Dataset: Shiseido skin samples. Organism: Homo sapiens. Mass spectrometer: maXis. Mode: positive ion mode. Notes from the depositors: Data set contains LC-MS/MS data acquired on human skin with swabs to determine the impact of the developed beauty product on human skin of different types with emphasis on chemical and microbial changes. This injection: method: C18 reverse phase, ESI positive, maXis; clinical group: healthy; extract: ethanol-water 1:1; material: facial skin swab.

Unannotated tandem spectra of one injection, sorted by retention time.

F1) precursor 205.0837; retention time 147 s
strong (>30%): 132.9632 161.0647 183.0759
medium (5-30%): 128.0305 171.0668 186.9631 190.0505

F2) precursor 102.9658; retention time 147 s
strong (>30%): 88.0243 102.9666
medium (5-30%): 84.9566 85.0603

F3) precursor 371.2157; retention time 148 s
strong (>30%): 86.0947 99.0445 133.0860 177.1147 237.0405 283.1692 289.0844 311.2126
medium (5-30%): 90.0797 135.1354 175.0735 175.0974 221.1393 259.1898 289.2268 320.8987 324.0901 352.1819

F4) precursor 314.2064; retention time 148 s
strong (>30%): 297.1919
medium (5-30%): 86.0985 103.0738 133.0893 149.0562 177.1123 294.9134
weak (<5%): 104.0801 136.0742 147.0970 161.0590 165.0909 167.0713 172.0553 191.1491 207.1002 294.9641 298.1934

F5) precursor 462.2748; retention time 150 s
strong (>30%): 445.2633
medium (5-30%): 133.0816 163.0724 177.1186 202.0692 219.1281 255.0179 265.1457 272.0454 295.1855 313.8440 320.1149 352.8739 371.8695 375.0008 410.1088 427.2485 446.2710

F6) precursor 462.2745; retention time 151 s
strong (>30%): 265.1410 445.2643
medium (5-30%): 89.0648 144.0598 234.9857 235.0514 247.1371 262.8412 266.1517 343.8588 346.8507 374.1880 389.8986 413.4901 418.4210 423.0215 446.2677 446.8659

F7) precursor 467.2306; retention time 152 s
strong (>30%): 103.0759 132.1013 152.0511 175.1223 224.0941 226.0426 227.0551 243.0522 249.0458 266.1479 316.8639 352.3276 374.8264 407.8580 449.1764 451.8745 457.0814 465.2240

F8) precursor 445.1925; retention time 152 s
strong (>30%): 265.1447
medium (5-30%): 145.0446 155.1019 184.0631 191.0735 202.1049 221.1383 239.0478 259.9785 287.0580 292.0982 321.0516 328.2196 339.7775 357.8131 367.1375 392.6917 424.7970

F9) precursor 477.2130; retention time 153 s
strong (>30%): 87.0387 107.0499 115.0342 143.0153 143.1205 145.0471 150.0689 171.1118 186.1204 189.0524 209.1178 226.9694 228.1307 247.1013 295.0980 329.1546 385.1241 399.0327

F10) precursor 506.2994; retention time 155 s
strong (>30%): 489.2875
medium (5-30%): 152.0619 163.0925 177.1096 189.1089 193.9637 195.1167 251.1488 261.1920 288.1645 330.7967 437.2377 438.2333 444.8770 452.7902 454.5129 490.2921 498.4792

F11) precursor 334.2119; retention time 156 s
strong (>30%): 215.1272
medium (5-30%): 216.1300

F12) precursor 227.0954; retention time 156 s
strong (>30%): 227.0994
medium (5-30%): 98.9754 99.0735 127.1104 145.0192 157.9899 176.9863 181.1288 184.9699 186.9667 192.9565 204.0238 205.0909 207.9829 209.1602 223.0452
weak (<5%): 182.9935 185.0448

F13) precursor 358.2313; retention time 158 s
strong (>30%): 341.2176
medium (5-30%): 103.0739 133.0878 147.1015 177.1101 342.2196
weak (<5%): 135.0999 201.1284 221.1344 235.0303 239.1495 271.9120 284.0005 286.1022 327.0800 331.2148 332.8976 341.2726

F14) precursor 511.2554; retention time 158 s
strong (>30%): 498.4881 507.5028
medium (5-30%): 136.0066 173.9905 227.9260 304.9665 337.0662 376.8038 430.7120 431.1442 436.8887 456.2186 460.5063 475.1900 490.4043 498.0078 507.9741 509.1795

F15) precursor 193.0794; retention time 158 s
strong (>30%): 133.0633 161.0588 174.9727 174.9852
medium (5-30%): 135.0399 156.9813 158.9688 162.0596 165.0059 166.9490 175.1120 176.9807 188.9650
weak (<5%): 161.1772 167.0488 168.9651

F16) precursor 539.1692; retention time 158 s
strong (>30%): 111.0443 163.0736 175.0332 178.9997 193.0842 207.1047 212.9090 286.9003 290.9886 327.1004 330.1758 378.8314 429.0832 444.8385 455.0798 498.5190 527.4949 536.2732

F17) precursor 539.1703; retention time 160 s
strong (>30%): 116.9593 175.0234 255.0173 311.1332 364.9875 369.3124 386.1711 391.0535 446.8866 450.0812 460.2369 489.1705 489.4891 507.5102 526.0656 526.9921 537.0092 537.3152

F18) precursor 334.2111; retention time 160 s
strong (>30%): 151.0737 173.1289 174.1272 193.0810 199.1391 201.1320 215.1326 217.1480 233.0376 243.0668 245.0482 250.0650 280.0015 281.2101 289.0654 291.0839 315.2176 330.0423

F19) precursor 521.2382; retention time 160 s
strong (>30%): 343.3188 368.9733 385.1019 404.9869 421.0062 424.4669 432.8936 498.4865 499.4890 507.4960 513.0225
medium (5-30%): 99.0404 193.0526 230.1054 337.1051 381.3863 396.1328 402.0760

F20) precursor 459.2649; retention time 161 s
strong (>30%): 133.0838 177.1109
medium (5-30%): 89.0581 131.0689 134.0846 217.0710 221.1411 246.1389 255.0365 265.1616 283.1732 309.1472 309.8482 327.2151 350.8012 353.2190 417.2537 457.2536

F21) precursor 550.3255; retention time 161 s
strong (>30%): 133.0823 481.2673 533.3190 534.3195
medium (5-30%): 89.0578 113.9624 115.9570 177.1131 215.1329 243.9896 249.1307 286.0851 356.8857 365.1884 401.6584 413.7057 461.1207 527.0028

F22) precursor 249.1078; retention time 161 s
strong (>30%): 157.0566 170.0792 189.0423 189.0918 205.0954 207.0540 211.0440 221.0123 227.1052 228.1079 230.0419 232.0635 232.9249 233.1178 234.0826
medium (5-30%): 131.0810 143.0837 188.0896

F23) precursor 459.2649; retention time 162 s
strong (>30%): 133.0851 177.1088
medium (5-30%): 89.0466 117.0557 139.0750 146.0455 221.1288 249.1101 251.1342 265.1611 327.2112 328.1046 348.0187 353.2073 381.9157 398.0733 416.2426 425.2519

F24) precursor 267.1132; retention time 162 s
strong (>30%): 249.1118
medium (5-30%): 159.0798 204.0769 219.1012 250.1165
weak (<5%): 161.0965 171.0800 174.0626 187.0732 189.0919 199.0752 221.1178 231.0996

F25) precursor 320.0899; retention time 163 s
strong (>30%): 167.0715 199.1332 318.2303
medium (5-30%): 98.9714 102.0949 153.0540 158.9956 175.0727 177.0039 200.1349 212.0546 225.0374 227.0423 232.1087 250.1086 277.0970 309.1000 311.0931

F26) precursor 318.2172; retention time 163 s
strong (>30%): 199.1300
medium (5-30%): 98.9760 131.0872 149.0927 158.9958 165.0503 167.0743 185.1282 189.0238 200.1330 215.0675 233.9062 249.1113 266.0129 275.0825 276.9442 289.0593 311.1025

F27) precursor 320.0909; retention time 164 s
strong (>30%): 159.0952 174.9703 199.1347 230.0705 249.1145 318.2278
medium (5-30%): 161.0587 187.0775 193.0854 205.0891 217.0624 220.0981 267.0098 274.8826 284.0043 285.8979 301.1562 308.0564

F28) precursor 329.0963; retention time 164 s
strong (>30%): 181.0471 214.0537 297.1138 299.0571 311.0901 320.0984
medium (5-30%): 161.0077 189.0080 249.0654 263.0238 267.1248 276.9263 308.9058 309.1108 310.0381 320.1598 321.1230 327.1748

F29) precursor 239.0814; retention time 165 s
strong (>30%): 161.9803 189.0892 223.1328 235.0925
medium (5-30%): 128.1445

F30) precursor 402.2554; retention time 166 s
strong (>30%): 385.2422
medium (5-30%): 89.0584 103.0741 133.0874 147.1015 174.8882 177.1085 207.1318 209.1453 284.0498 328.1437 341.2218 365.8667 366.9031 386.2465 386.2773 387.2422 391.6755

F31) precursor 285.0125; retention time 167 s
strong (>30%): 156.0117 156.0457 164.0575 191.1110 198.0598 207.0748 213.0828 248.9534 262.0975 266.9063 283.1493
medium (5-30%): 139.1095 207.1028 240.1949 283.0849

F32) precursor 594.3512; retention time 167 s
strong (>30%): 133.0864 525.3288 577.3494 578.3407 594.3595
medium (5-30%): 216.9352 293.0757 301.9782 326.1370 382.9889 495.1404 497.3004 500.5855 520.7600 525.2804 549.2053 561.2242 591.1696

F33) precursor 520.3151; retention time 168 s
strong (>30%): 133.0847 503.3083 504.3033
medium (5-30%): 89.0580 177.1089 221.1390 342.9216 343.8407 415.2519 428.1400 503.3975 505.3058 507.4943 508.4901 510.0212 512.2008 516.4985 516.9878

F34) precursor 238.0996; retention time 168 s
strong (>30%): 120.0804 192.1020
medium (5-30%): 105.0349 121.0831 139.0362 176.8873
weak (<5%): 193.1266

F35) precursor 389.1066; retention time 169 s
strong (>30%): 86.0938 119.0481 160.1355 175.1453 177.0207 186.0675 229.0299 252.9029 283.0860 298.8324 307.1156 323.1496 350.8715 362.3795 368.8895 368.9862 370.8933 374.4090

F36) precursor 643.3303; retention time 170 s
strong (>30%): 195.0736 231.0945 243.1161 250.9182 285.0656 375.0865 383.1686 432.0895 444.1942 514.7197 531.0046 557.6801 567.0953 577.6401 597.1736 600.1749 605.9659 622.0236

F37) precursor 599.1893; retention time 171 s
strong (>30%): 205.0478 289.1604
medium (5-30%): 119.0488 155.1425 167.0612 205.0736 290.1718 294.0493 306.0806 321.0994 327.1266 371.7847 384.0600 412.2223 418.0098 517.0646 550.2222 596.7063

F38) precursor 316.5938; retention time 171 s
strong (>30%): 187.0767 249.1190 305.0939
medium (5-30%): 155.0190 162.0990 184.9824 199.1355 206.0892 219.1091 227.0755 237.1085 247.0476 249.1605 259.0482 267.0997 269.0805 278.0945 306.0970

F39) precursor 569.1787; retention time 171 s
strong (>30%): 249.1098 267.1227
medium (5-30%): 205.0482 206.0482 219.0995 233.1210 249.1757 250.1176 268.1268 291.0046 305.0963 381.1562 466.3131 506.1797 506.6811 517.1061 566.2993 567.2482

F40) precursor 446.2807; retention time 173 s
strong (>30%): 429.2694 430.2723 444.1689
medium (5-30%): 89.0638 103.0754 133.0895 147.1013 211.1014 235.0622 265.1682 268.0573 277.0783 307.9496 341.2180 380.8254 396.3897 406.9977 444.2927

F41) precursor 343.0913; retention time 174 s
strong (>30%): 109.0283 181.0459 325.0854
medium (5-30%): 127.0382 155.0685 182.0566 185.1664 186.1596 193.0465 258.1627 267.9125 273.0132 325.1083 326.0885 327.0332 341.1065 341.1922 341.2678

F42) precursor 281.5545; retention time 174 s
strong (>30%): 181.0459 197.1917 216.0779 223.1258 263.9054 265.1497 270.0538
medium (5-30%): 167.1418 233.0960 237.0290 249.0067 250.0093 255.0386 260.1847 269.9208

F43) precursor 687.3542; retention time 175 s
strong (>30%): 181.0515 267.1596
medium (5-30%): 137.0569 167.0644 177.0920 187.0335 268.1682 269.1647 279.0703 343.1030 345.0880 373.1427 373.9500 379.3934 403.9387 561.5323 637.1155 685.1754

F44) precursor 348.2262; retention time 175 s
strong (>30%): 215.1274
medium (5-30%): 123.1139 137.0667 160.0514 171.0840 216.1407 224.8952 229.1428 245.0632 289.9049 320.9581 339.8911
weak (<5%): 226.0574 296.8472 301.9911 329.1395

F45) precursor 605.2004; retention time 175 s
strong (>30%): 203.0174 241.0663 347.0453 385.4701 404.3962 429.2700 444.1775 473.2889 477.0581 480.0533 502.0036 515.0784 539.4034 545.1302 549.9227 579.0810 602.5472 603.0837

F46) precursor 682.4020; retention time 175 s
strong (>30%): 133.0812 167.0713 177.1100 199.0565 217.1405 233.0800 237.0178 290.1018 418.0865 457.8705 460.1443 478.2168 505.8312 603.1135 622.0406 627.1793 665.4097 672.9604

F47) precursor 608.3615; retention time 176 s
strong (>30%): 177.1090 221.1348 591.3610 592.3639
medium (5-30%): 89.0566 111.0393 133.0850 163.0753 219.0714 249.1128 301.1746 433.2799 439.6519 459.2726 497.8188 502.9244 553.6188 604.5229

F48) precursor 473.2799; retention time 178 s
strong (>30%): 103.0740 133.0861 147.1008 177.1127 191.1265
medium (5-30%): 89.0584 103.1321 117.0923 148.1033 178.1108 195.1208 221.1383 222.1460 235.1559 265.1635 327.1937 341.2310 353.2207

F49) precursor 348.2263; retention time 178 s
strong (>30%): 229.1427
medium (5-30%): 230.1454 326.1531
weak (<5%): 151.1090 182.0120 185.1151 189.0861 211.0294 215.0577 245.0956 251.0740 252.9339 263.0817 302.9011 322.9089 324.0902 326.0836 346.1941

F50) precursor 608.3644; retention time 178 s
strong (>30%): 591.3608 592.3588 606.2179
medium (5-30%): 90.0636 131.0702 133.0843 177.1117 283.1813 379.0452 391.1766 435.1064 478.8495 482.7207 494.9822 561.5502 602.0598 605.0712 605.1983

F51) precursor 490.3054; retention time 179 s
strong (>30%): 473.2954 474.2935
medium (5-30%): 103.0749 133.0844 147.0977 191.1270 279.1779 285.1853 341.2111 390.9012
weak (<5%): 89.0587 117.0670 177.1102 347.0137 353.2166 368.8951 385.2414 411.7959

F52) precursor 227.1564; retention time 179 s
strong (>30%): 109.0588 111.0824 127.1126 128.1142 209.1539 210.1587
medium (5-30%): 123.0778 126.0995 127.0757 134.0117 167.0628 168.9536 173.1287 188.0923 188.9885 204.9486 209.9481 217.9809

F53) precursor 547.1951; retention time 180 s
strong (>30%): 95.0465 115.9548 145.0188 147.1100 175.1124 181.0736 250.9099 274.1743 301.1324 322.0852 364.0185 368.9108 469.3857 517.1747 526.5087 526.9908 527.1246 533.5091

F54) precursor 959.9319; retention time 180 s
strong (>30%): 197.0829 315.1049 341.0628 371.2318 397.1158 419.9169 420.4774 457.9468 476.0488 617.1207 619.2645 677.7216 737.5447 746.1817 746.8105 767.9539 831.2562 957.9760

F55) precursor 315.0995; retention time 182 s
strong (>30%): 240.0835 267.0863 288.0964 297.1001
medium (5-30%): 158.0691 163.0801 167.0707 174.0995 187.0781 206.0474 218.0682 224.9014 231.0777 257.0870 273.9234 289.1104 306.0991 306.1200

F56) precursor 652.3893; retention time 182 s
strong (>30%): 181.0470 265.1673 593.6798 635.3975 636.3887
medium (5-30%): 89.0531 134.0943 190.0558 201.1233 355.1448 396.2319 417.1570 475.1620 505.3661 513.5300 574.2172 601.7162 627.3475

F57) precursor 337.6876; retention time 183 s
strong (>30%): 89.0605 98.9720 100.0247 166.0441 181.0467 188.1013 189.0387 190.9977 210.1137 249.1168 257.0748 282.9480 293.0767 295.1176 297.0996 306.1045 315.1124 315.8498

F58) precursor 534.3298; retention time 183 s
strong (>30%): 103.0740 517.3194
medium (5-30%): 89.0586 104.0792 133.0857 147.1006 177.1134 518.3235
weak (<5%): 134.0919 177.1452 191.1237 283.1724 327.2072 341.2226 385.2451 429.2719 473.2997 519.3267

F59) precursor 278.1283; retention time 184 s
strong (>30%): 189.0464 195.0226 207.0570 232.1536 239.9325 242.1063 251.0774 253.0756 256.1254 259.0782 262.1201
medium (5-30%): 214.1750 230.9162 267.0825

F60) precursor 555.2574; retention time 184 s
strong (>30%): 177.0878 553.2883
medium (5-30%): 83.0192 178.0927 181.0511 193.0877 212.9268 221.1163 243.1317 250.0578 263.1295 315.3316 329.1431 398.1072 423.1923 468.8287 548.6737 552.9752
